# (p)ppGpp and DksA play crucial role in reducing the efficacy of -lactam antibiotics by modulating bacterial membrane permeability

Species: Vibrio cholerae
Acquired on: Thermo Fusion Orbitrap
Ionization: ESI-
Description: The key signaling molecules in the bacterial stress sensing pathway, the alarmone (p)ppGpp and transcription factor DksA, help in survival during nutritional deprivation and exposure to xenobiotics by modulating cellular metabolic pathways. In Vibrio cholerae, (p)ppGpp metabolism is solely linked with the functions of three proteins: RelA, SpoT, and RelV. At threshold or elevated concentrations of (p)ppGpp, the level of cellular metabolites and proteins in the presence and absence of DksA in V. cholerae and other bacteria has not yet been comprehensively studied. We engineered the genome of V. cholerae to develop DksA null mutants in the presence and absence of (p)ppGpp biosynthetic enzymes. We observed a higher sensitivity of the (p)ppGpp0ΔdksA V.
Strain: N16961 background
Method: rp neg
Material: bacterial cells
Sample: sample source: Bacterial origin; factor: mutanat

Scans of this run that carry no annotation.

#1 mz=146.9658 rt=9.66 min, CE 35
Dominant [above 20% of base peak] | 61.9881

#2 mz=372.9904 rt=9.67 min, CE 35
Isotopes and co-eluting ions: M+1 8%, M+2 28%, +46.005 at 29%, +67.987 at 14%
Dominant [above 20% of base peak] | 266.9861 332.9784 228.9894 248.9959 304.9825 269.0016 78.9586 352.9840 216.9893
Intermediate [5-20%] | 282.9830 286.9932 353.0064 202.0366 242.9857 291.8333 372.9893

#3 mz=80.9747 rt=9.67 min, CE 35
Dominant [above 20% of base peak] | 60.7867 76.7029 60.4459 57.7540 58.6659

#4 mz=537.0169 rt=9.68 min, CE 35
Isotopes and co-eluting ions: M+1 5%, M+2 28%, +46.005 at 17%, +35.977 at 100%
Dominant [above 20% of base peak] | 352.9828 372.9880 392.9948 61.9881 129.9756 413.0016
Intermediate [5-20%] | 302.9863 112.9852 266.9861 316.9830 366.9793 340.9822 348.9908 149.9991 396.9715 430.9771 330.9808 390.9802 433.0096 192.9889 216.9901 322.9926 386.9888 188.0772 149.9797 150.0121 91.9349 147.1046

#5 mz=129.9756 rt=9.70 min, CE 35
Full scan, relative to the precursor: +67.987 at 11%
Dominant [above 20% of base peak] | 61.9881

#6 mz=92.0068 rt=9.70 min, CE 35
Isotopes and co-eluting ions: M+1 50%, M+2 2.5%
Dominant [above 20% of base peak] | 66.9222 50.1133 74.3098 66.3208

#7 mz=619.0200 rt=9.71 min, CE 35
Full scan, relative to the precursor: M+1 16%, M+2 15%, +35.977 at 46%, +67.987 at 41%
Dominant [above 20% of base peak] | 414.9791 434.9852 454.9918 474.9984 61.9879
Intermediate [5-20%] | 255.2328 384.9898 364.9832 495.0045 152.9953 345.9839 248.9959 388.9825 431.9834 432.9913 89.9639 167.9934 322.9933 242.9852 315.3243 72.9200 220.7798 279.0560 442.2831 548.6155 302.9243 98.9531

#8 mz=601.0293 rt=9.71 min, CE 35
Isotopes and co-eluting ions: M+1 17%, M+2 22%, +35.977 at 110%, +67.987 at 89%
Dominant [above 20% of base peak] | 396.9883 416.9957 376.9820 437.0013 61.9881 457.0074 390.9798 326.9864 340.9828
Intermediate [5-20%] | 112.9848 346.9937 278.9872 477.0119 290.9863 521.0036 414.9779 150.0088 571.5466 149.9743 80.1067 579.4755 402.9810 68.0496 150.0023 67.8810

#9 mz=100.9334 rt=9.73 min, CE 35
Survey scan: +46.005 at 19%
Dominant [above 20% of base peak] | 65.3973 81.6907 66.3617 64.7707 87.2055 66.9108

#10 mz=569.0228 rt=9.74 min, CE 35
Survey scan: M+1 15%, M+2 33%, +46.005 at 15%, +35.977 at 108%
Dominant [above 20% of base peak] | 364.9828 384.9891 404.9959 61.9881 425.0021 378.9806 445.0067 266.9861 297.1521
Intermediate [5-20%] | 328.9818 314.9875 382.9934 192.9888 204.9898 352.9833 220.9842 420.9897 362.9868 468.9916 278.9867 309.9851 562.8112 354.9985 334.9939 92.9277 70.0816 164.8496 414.1756 408.1310 112.9855 158.8070 304.9839 68.9052

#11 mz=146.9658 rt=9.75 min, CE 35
Dominant [above 20% of base peak] | 61.9881

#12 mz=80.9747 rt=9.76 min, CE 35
Dominant [above 20% of base peak] | 76.1902 64.6514 50.7065 61.7376 57.3803 64.6923 58.2920

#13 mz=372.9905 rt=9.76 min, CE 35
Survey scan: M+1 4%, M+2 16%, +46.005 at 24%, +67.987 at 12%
Dominant [above 20% of base peak] | 327.1728 299.1415 266.9862 332.9779 228.9888 248.9953
Intermediate [5-20%] | 304.9827 352.9834 269.0019 216.9890 285.2474 114.0579

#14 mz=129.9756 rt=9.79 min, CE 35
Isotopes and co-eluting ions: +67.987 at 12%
Dominant [above 20% of base peak] | 61.9881
Minor [below 5%] | 70.5902

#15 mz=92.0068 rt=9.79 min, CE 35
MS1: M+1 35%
Dominant [above 20% of base peak] | 80.0813 55.0003 73.8742 84.8735

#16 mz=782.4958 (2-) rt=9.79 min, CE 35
Dominant [above 20% of base peak] | 253.2171 714.5075 281.2485
Intermediate [5-20%] | 782.4952
Minor [below 5%] | 478.2937 254.2207 715.5114 140.0115 61.9880 1418.8978 753.8629 196.0369 323.5787 386.5788 1290.4290 126.5796 538.9751 977.7755 530.7662 58.1848 123.5708 233.7792 229.3830 288.0120 487.0810 257.0124 65.1831 196.7671 218.2508 78.8803 402.0580 83.3349 188.7698

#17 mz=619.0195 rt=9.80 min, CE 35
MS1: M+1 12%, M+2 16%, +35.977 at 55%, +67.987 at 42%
Dominant [above 20% of base peak] | 414.9794 434.9854 454.9921 474.9992 364.9836 61.9879
Intermediate [5-20%] | 255.2336 495.0036 266.9871 392.9771 384.9873 362.9865 452.9749 345.9834 340.9829 559.0033 168.0745

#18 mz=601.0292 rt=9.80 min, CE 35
Dominant [above 20% of base peak] | 187.0973 376.9818 396.9889 125.0967 416.9949 437.0019 61.9879 390.9797 457.0075 431.2284 340.9819 326.9857 261.1345 346.9925
Intermediate [5-20%] | 290.9855 316.9828 387.0051 516.9023 439.9683 278.9880 456.9734 532.7576 306.8009 480.9914 568.9216 587.0328 53.0239 228.9902 87.0505 61.9273

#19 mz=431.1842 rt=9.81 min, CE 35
Dominant [above 20% of base peak] | 158.9782 180.9895 304.9820 390.9792 130.9834 61.9880 192.9890 211.2097 266.9858 306.9804
Intermediate [5-20%] | 75.0951

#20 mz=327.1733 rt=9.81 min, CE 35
Dominant [above 20% of base peak] | 327.1768 299.1417 185.0074 102.9484 146.9384 242.9862 78.9585
Intermediate [5-20%] | 61.9880 191.9459 62.9637 199.0069 190.9276 185.0160 183.0117 186.0152

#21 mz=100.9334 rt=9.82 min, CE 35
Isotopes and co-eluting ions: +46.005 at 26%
Dominant [above 20% of base peak] | 70.7099 62.9564 74.2718 72.7959 75.3812 62.0570

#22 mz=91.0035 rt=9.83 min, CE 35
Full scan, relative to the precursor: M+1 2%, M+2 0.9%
Dominant [above 20% of base peak] | 71.0598 60.9097 50.1739

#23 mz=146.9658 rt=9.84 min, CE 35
Dominant [above 20% of base peak] | 61.9881

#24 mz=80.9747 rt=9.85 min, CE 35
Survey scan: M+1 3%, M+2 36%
Dominant [above 20% of base peak] | 58.1507

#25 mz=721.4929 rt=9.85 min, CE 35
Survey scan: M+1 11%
Dominant [above 20% of base peak] | 253.2171 721.4939 254.2205 255.2346 256.2359
Intermediate [5-20%] | 152.9953 61.9879 257.2390 78.9586
Minor [below 5%] | 100.9330 617.2355 596.5098 387.1356 129.8740 275.9697 110.9678

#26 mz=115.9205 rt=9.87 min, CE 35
Dominant [above 20% of base peak] | 99.9255 115.9203
Intermediate [5-20%] | 100.9539 95.0556

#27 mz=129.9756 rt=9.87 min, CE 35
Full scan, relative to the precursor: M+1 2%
Dominant [above 20% of base peak] | 61.9881

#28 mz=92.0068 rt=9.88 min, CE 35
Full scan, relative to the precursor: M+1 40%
Dominant [above 20% of base peak] | 62.6166 67.2436 74.5556 85.2892 55.0049 56.9053 75.0182

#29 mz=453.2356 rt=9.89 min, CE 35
Dominant [above 20% of base peak] | 112.9853 61.9881 248.9600
Intermediate [5-20%] | 180.9726 352.9827 396.1151
Minor [below 5%] | 304.9836 142.0080 332.9888 150.0082

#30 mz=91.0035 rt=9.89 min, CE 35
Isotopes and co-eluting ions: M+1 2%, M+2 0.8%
Dominant [above 20% of base peak] | 50.0963 72.8225 56.0952 85.8078
